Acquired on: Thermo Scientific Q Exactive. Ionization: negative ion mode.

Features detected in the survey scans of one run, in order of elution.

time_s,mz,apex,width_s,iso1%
893,590.966,1.9e5,9,-
893,628.477,1.9e5,8,-
893,884.955,1.3e5,12,-
894,576.997,2.9e5,19,-
894,676.992,2.3e5,7,-
894,885.961,2.0e5,13,-
894,595.489,9.5e4,8,-
896,442.992,2.8e5,9,-
896,422.053,1.6e5,6,-
896,113.993,7.9e4,10,-
897,680.957,5.6e5,10,-
897,82.003,4.2e5,9,-
897,140.983,2.2e5,11,-
897,268.041,2.0e5,7,-
897,587.474,1.1e5,13,-
897,262.876,8.5e4,9,-
898,283.029,2.7e5,22,-
898,472.003,2.2e5,8,-
898,565.968,1.8e5,6,-
898,802.952,1.6e5,6,-
898,606.969,1.4e5,9,-
899,450.979,5.9e5,15,-
899,390.000,4.9e5,31,-
899,141.966,4.0e5,12,-
899,658.974,3.1e5,12,-
899,598.954,2.6e5,9,-
899,97.026,1.7e5,11,-
899,822.978,1.5e5,10,-
899,203.032,1.4e5,12,-
900,122.022,6.0e5,45,-
900,201.020,5.0e5,16,-
900,118.975,2.0e5,7,-
900,410.061,1.4e5,5,-
900,344.812,1.3e5,28,-
900,330.988,1.2e5,8,-
900,221.154,8.9e4,7,-
901,225.994,3.8e5,33,-
901,512.985,2.3e5,29,-
901,118.041,2.2e5,28,-
901,504.970,1.4e5,10,-
